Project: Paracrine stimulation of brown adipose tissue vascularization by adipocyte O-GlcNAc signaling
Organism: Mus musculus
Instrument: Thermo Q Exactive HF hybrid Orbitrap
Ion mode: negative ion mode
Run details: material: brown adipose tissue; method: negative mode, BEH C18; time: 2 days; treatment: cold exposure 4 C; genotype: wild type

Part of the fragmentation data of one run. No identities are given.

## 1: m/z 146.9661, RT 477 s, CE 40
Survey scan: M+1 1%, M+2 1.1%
61.988=100%

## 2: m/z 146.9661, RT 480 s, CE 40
61.988=100%

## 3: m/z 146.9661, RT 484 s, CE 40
61.988=100%

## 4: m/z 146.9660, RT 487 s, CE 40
61.988=100%

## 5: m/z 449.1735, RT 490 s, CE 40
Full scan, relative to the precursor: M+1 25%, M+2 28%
52.723=80%
55.688=80%
59.330=93%
70.121=79%
76.081=81%
87.269=74%
113.010=100%
435.806=88%

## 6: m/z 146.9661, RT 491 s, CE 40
61.988=100%

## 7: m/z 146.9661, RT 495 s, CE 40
61.988=100%

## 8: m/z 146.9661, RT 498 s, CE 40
61.988=100%

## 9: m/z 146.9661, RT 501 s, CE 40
61.988=100%

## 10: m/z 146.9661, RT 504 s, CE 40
61.988=100%

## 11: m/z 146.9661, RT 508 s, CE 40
61.988=100%

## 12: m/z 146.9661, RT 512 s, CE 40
61.988=100%

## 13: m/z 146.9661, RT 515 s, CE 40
61.988=100%

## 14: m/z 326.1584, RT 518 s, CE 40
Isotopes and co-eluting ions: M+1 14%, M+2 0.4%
59.014=4%
61.988=100%
125.981=9%
143.991=5%
241.181=4%
326.158=16%

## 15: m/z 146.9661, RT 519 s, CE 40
61.988=100%

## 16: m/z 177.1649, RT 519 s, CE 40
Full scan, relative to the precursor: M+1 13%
50.710=53%
54.827=54%
67.533=46%
78.600=50%
90.530=66%
95.292=50%
107.299=51%
125.768=57%
151.470=51%
177.165=100%

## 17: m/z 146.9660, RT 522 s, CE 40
61.988=100%
89.024=4%

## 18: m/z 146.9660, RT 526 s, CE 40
61.988=100%

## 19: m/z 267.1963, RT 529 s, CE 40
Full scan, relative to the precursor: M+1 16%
59.014=100%
267.196=44%

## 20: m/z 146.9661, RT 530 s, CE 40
61.988=100%

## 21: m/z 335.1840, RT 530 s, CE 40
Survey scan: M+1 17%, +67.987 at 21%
59.014=78%
108.991=6%
267.196=100%
277.181=4%
335.184=15%

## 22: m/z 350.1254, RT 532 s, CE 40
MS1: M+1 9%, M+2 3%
61.988=5%
96.960=68%
265.148=100%
298.156=4%
350.126=11%

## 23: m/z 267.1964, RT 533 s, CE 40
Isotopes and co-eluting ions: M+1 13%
59.014=100%
96.960=6%
98.956=37%
98.964=5%
198.208=4%
208.251=4%
267.196=51%

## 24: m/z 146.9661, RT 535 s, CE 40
61.988=100%

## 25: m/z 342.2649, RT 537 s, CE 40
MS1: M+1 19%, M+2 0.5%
92.875=66%
112.985=83%
129.001=69%
248.135=100%
260.218=70%

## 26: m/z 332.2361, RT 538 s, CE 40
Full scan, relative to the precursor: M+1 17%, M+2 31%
79.957=48%
85.060=22%
89.947=24%
93.059=22%
102.957=22%
106.024=25%
124.007=100%
208.248=21%
224.268=24%
302.983=35%

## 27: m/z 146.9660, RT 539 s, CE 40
61.988=100%

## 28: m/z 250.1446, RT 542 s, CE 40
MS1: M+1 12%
58.074=1%
92.880=1%
196.928=1%
206.150=1%
220.146=1%
250.145=100%

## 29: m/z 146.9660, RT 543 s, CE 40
61.988=100%

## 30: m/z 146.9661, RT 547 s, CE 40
61.988=100%

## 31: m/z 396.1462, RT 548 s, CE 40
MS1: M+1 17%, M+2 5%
61.988=10%
183.012=35%
311.169=100%
396.146=10%

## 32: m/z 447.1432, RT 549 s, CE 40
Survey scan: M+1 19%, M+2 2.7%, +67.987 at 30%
183.012=22%
311.169=100%
379.156=6%

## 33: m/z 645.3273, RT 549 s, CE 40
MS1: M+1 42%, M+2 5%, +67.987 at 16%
183.012=32%
311.169=100%
645.329=13%

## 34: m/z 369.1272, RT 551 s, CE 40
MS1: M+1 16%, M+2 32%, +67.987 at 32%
183.012=32%
311.169=100%
369.128=8%

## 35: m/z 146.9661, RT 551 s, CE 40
55.965=4%
60.048=5%
61.988=100%
63.082=5%
74.078=5%
98.928=5%
106.853=5%

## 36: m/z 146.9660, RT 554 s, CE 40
61.988=100%
125.063=4%

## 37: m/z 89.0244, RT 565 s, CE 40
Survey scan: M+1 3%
71.014=4%
89.024=100%

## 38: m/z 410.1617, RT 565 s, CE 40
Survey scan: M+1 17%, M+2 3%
61.988=10%
79.957=21%
80.965=7%
106.981=4%
124.008=5%
183.012=26%
325.185=100%
410.163=10%

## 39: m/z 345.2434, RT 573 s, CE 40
59.014=14%
79.957=100%
345.243=5%

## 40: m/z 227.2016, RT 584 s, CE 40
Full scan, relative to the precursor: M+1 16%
227.202=100%

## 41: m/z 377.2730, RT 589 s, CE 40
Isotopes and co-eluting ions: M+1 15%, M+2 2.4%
68.059=67%
79.957=86%
99.926=100%
116.928=92%
265.224=74%
278.837=66%
294.752=80%
367.096=73%

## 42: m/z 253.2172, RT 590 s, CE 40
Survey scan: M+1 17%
253.186=1%
253.192=1%
253.217=100%
253.248=1%

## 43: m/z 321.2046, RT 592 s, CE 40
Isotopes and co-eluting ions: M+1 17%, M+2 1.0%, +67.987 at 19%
78.959=23%
96.960=15%
253.217=100%
321.205=31%

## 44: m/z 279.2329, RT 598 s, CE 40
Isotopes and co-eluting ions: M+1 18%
279.197=1%
279.233=100%
279.269=1%

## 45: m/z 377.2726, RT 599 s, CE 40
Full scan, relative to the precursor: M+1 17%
66.944=60%
79.957=99%
114.934=62%
190.038=50%
208.249=70%
281.035=57%
302.989=100%
320.939=57%
345.393=54%
355.425=57%

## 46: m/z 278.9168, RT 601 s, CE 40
69.809=100%
261.222=56%

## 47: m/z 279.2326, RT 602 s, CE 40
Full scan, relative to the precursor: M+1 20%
76.105=1%
279.233=100%

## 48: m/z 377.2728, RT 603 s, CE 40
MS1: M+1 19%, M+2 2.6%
90.072=43%
100.875=32%
107.027=37%
182.869=38%
208.248=100%
221.788=40%
302.978=84%
302.996=50%

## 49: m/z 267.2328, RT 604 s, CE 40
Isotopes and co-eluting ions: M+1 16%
66.809=1%
267.233=100%

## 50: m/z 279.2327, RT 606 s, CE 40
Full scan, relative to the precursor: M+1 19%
69.809=1%
279.233=100%

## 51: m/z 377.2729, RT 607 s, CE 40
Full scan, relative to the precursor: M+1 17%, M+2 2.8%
75.009=44%
133.073=41%
208.246=47%
242.876=47%
302.982=100%
336.962=55%

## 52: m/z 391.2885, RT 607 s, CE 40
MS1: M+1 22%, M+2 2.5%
61.988=81%
74.901=57%
89.024=100%
208.252=72%
218.252=61%

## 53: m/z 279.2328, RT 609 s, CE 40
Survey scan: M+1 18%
69.809=1%
279.233=100%

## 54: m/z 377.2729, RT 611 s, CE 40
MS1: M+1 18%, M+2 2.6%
58.907=84%
100.929=85%
161.059=89%
184.000=88%
186.817=94%
233.185=96%
351.430=100%

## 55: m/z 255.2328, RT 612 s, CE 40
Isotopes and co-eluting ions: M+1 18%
255.201=1%
255.233=100%

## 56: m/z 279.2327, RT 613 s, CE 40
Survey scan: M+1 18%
69.809=1%
279.233=100%

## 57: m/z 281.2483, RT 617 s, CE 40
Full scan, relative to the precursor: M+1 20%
281.212=1%
281.220=1%
281.249=100%
281.285=1%

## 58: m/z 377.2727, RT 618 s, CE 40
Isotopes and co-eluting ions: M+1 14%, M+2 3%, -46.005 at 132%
50.922=68%
124.138=80%
244.041=78%
302.991=100%

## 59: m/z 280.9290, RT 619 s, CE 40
70.313=100%

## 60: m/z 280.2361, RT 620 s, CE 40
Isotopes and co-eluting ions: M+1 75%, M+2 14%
70.060=1%
87.964=1%
93.927=1%
96.065=1%
127.865=1%
176.920=1%
199.115=1%
280.236=100%
